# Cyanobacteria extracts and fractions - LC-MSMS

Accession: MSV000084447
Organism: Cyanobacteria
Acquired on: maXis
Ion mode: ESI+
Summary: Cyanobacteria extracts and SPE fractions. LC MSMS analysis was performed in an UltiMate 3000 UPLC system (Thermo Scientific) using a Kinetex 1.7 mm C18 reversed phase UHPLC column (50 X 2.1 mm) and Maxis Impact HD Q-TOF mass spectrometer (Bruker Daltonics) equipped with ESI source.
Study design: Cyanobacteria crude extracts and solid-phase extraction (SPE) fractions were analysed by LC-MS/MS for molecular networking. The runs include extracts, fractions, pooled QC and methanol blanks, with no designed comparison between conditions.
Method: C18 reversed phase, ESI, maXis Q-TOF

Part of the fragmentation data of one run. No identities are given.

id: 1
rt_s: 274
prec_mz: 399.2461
m_z: [105.044,109.076,115.061,116.046,119.060,159.058,173.077,201.111,280.087,296.120,308.083,326.095,340.110,367.100]
relInt: [0.138,1.000,0.331,0.148,0.200,0.200,0.168,0.165,0.187,0.168,0.164,0.123,0.352,0.215]

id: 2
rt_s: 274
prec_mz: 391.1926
m_z: [105.043,119.060,161.077,168.021,189.072,197.057,225.052,267.060,279.062,307.095,322.118,323.125,389.220,389.253]
relInt: [0.149,0.137,0.224,0.111,0.155,0.133,0.384,0.228,0.250,0.135,1.000,0.225,0.143,0.121]

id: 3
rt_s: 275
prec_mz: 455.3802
m_z: [70.034,95.057,109.075,112.050,114.029,116.045,117.049,158.060,175.125,378.294,379.297,396.304,397.308,455.380]
relInt: [0.058,0.033,0.028,0.063,0.023,0.511,0.028,0.267,0.024,0.211,0.051,0.373,0.106,1.000]

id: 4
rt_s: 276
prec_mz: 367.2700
m_z: [197.183,198.188,281.247,282.251,367.269]
relInt: [0.287,0.037,1.000,0.096,0.253]

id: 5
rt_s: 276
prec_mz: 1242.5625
m_z: [170.098,243.098,308.150,336.183,337.187,412.237,495.278,498.099,500.100,608.364,609.367,1238.643,1239.646,1240.648]
relInt: [0.141,0.240,0.195,0.733,0.154,0.190,0.371,0.364,0.307,0.477,0.139,0.541,1.000,0.434]

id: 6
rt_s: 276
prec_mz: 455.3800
m_z: [70.034,88.047,95.057,109.075,112.050,116.045,117.048,158.060,159.063,378.293,379.296,396.304,397.308,455.380]
relInt: [0.058,0.023,0.026,0.035,0.067,0.469,0.029,0.273,0.024,0.179,0.049,0.347,0.104,1.000]

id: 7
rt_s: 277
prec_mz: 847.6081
m_z: [116.044,140.084,168.081,294.157,421.230,434.286,452.301,511.288,511.374,829.592,830.603,844.586,845.591,847.609]
relInt: [0.032,0.037,0.029,0.038,0.029,0.034,0.034,0.040,0.071,0.062,0.033,0.077,0.237,1.000]

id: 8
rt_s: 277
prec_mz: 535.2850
m_z: [100.085,105.041,114.102,120.056,134.075,159.098,196.150,224.150,225.151,241.177,373.236,532.374,533.337,535.285]
relInt: [0.051,0.031,0.156,0.022,0.018,0.023,0.020,0.031,0.018,0.019,0.018,0.038,0.027,1.000]

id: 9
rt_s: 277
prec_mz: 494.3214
m_z: [104.080,119.061,121.076,124.976,184.054,185.057,215.969,236.134,311.245,415.236,454.215,455.216,476.321,492.311]
relInt: [0.256,0.073,0.057,0.050,1.000,0.074,0.040,0.087,0.041,0.042,0.210,0.047,0.051,0.051]

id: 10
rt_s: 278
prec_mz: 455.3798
m_z: [70.033,95.059,112.050,116.045,117.048,158.060,199.979,282.265,352.312,378.292,379.296,396.304,397.309,455.380]
relInt: [0.047,0.038,0.040,0.462,0.024,0.214,0.030,0.022,0.023,0.206,0.051,0.376,0.090,1.000]

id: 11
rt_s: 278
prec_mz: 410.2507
m_z: [105.045,137.999,139.001,139.993,156.011,157.014,158.009,371.176,374.225,392.237,405.157]
relInt: [0.035,0.833,0.034,0.036,1.000,0.057,0.036,0.037,0.044,0.076,0.031]

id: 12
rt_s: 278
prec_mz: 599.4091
m_z: [119.061,133.077,157.080,159.095,165.071,167.086,171.097,183.098,203.125,221.138,233.139,507.344,508.345,599.411]
relInt: [0.215,0.248,0.320,0.228,0.490,0.270,0.255,0.273,0.343,0.632,0.521,0.920,0.387,1.000]

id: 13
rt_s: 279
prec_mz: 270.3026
m_z: [102.100,105.041,119.059,131.061,133.076,143.064,145.077,170.086,171.096,184.187,186.203,187.208,193.083,270.303]
relInt: [0.038,0.024,0.023,0.022,0.015,0.024,0.032,0.026,0.018,0.035,0.333,0.023,0.017,1.000]

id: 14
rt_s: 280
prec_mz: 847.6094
m_z: [116.046,294.158,416.275,434.284,511.285,511.373,512.378,529.375,707.489,708.490,829.596,844.577,845.593,847.609]
relInt: [0.027,0.032,0.024,0.028,0.029,0.075,0.036,0.043,0.202,0.104,0.033,0.038,0.132,1.000]

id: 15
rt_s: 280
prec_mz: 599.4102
m_z: [121.077,145.079,151.053,165.071,183.097,203.125,221.138,233.139,357.138,377.260,507.344,508.350,597.269,599.410]
relInt: [0.332,0.430,0.351,0.349,0.318,0.608,0.723,0.556,0.373,0.768,0.869,0.364,0.863,1.000]

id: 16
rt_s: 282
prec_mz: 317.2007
m_z: [93.042,105.043,117.043,119.061,123.092,129.045,133.077,143.063,145.078,147.095,157.080,159.096,161.075,171.099]
relInt: [0.459,1.000,0.559,0.593,0.580,0.637,0.542,0.598,0.700,0.542,0.766,0.672,0.435,0.447]

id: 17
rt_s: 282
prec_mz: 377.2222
m_z: [97.036,105.043,119.061,129.046,131.063,145.080,149.074,152.034,157.081,159.096,161.073,173.113,335.173,377.222]
relInt: [0.078,0.094,0.102,0.064,0.093,0.133,0.102,0.070,0.064,0.114,0.060,0.058,0.290,1.000]

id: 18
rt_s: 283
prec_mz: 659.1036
m_z: [222.004,380.101,424.090,425.094,426.088,553.082,579.135,623.126,624.129,625.123,626.129,627.124,659.104]
relInt: [0.105,0.055,0.440,0.098,0.138,0.036,0.054,1.000,0.312,0.355,0.082,0.032,0.326]

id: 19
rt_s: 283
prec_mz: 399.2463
m_z: [109.075,119.061,131.061,135.057,145.078,147.059,159.060,173.077,173.112,196.071,201.110,211.094,229.104,397.192]
relInt: [1.000,0.230,0.152,0.116,0.144,0.219,0.197,0.217,0.146,0.114,0.194,0.189,0.115,0.199]

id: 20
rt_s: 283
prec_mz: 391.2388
m_z: [105.044,109.076,133.081,145.079,147.059,313.197,327.214,331.206,351.124,369.133,387.145,389.221,389.264,391.241]
relInt: [0.194,0.204,0.225,0.385,0.199,0.243,0.203,0.213,0.386,0.237,0.418,0.503,0.251,1.000]

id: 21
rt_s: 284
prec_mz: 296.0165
m_z: [105.043,135.058,147.051,159.058,197.107,198.958,200.955,202.067,212.939,214.940,225.969,280.991,282.990,296.016]
relInt: [0.085,0.101,0.074,0.100,0.093,0.203,0.201,0.233,0.068,0.078,0.076,0.349,0.300,1.000]

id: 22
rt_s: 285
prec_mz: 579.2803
m_z: [115.010,148.998,230.979,248.991,341.043,353.258,354.262,355.266,421.165,541.199,542.201,543.198,579.282]
relInt: [0.034,0.045,0.134,0.122,0.140,1.000,0.197,0.031,0.052,0.151,0.034,0.053,0.182]

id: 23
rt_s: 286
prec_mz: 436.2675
m_z: [137.999,139.996,156.011,157.014,158.008,418.257]
relInt: [0.663,0.034,1.000,0.044,0.035,0.072]

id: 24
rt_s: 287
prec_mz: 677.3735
m_z: [121.077,140.086,215.099,277.077,345.196,347.212,355.177,371.155,427.848,595.247,596.247,597.244,675.432,677.374]
relInt: [0.017,0.019,0.013,0.125,0.022,0.040,0.013,0.023,0.014,0.026,0.036,0.018,0.020,1.000]

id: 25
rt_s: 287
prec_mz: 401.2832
m_z: [105.043,109.075,129.046,131.062,143.062,143.096,145.078,147.059,159.060,173.077,173.112,201.111,229.105,401.281]
relInt: [0.186,1.000,0.140,0.172,0.166,0.136,0.190,0.183,0.276,0.189,0.129,0.207,0.132,0.121]

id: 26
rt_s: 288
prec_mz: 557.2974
m_z: [81.040,85.072,95.058,97.074,109.075,123.092,137.109,190.983,221.210,239.222,240.226,257.234,313.264,314.267]
relInt: [0.042,0.066,0.127,0.047,0.099,0.059,0.046,0.039,0.048,0.552,0.090,0.109,1.000,0.215]

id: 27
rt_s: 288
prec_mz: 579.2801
m_z: [230.978,248.990,341.043,353.258,354.262,355.264,395.271,579.282]
relInt: [0.078,0.078,0.062,1.000,0.225,0.036,0.037,0.149]

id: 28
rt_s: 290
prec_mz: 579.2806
m_z: [115.011,148.999,230.978,248.990,341.042,353.258,354.261,355.262,395.269,421.168,579.281]
relInt: [0.034,0.035,0.075,0.104,0.071,1.000,0.186,0.031,0.034,0.061,0.192]

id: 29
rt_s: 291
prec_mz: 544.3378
m_z: [86.067,104.080,124.975,184.055,185.058,526.328,544.338]
relInt: [0.047,0.231,0.061,1.000,0.065,0.047,0.180]

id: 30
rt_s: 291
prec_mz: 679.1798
m_z: [121.076,157.057,184.025,201.052,357.097,371.154,383.078,385.092,393.073,401.089,585.159,621.137,623.133,677.373]
relInt: [0.187,0.141,0.222,0.354,0.158,0.140,0.164,0.126,0.119,0.186,0.195,0.224,0.155,1.000]
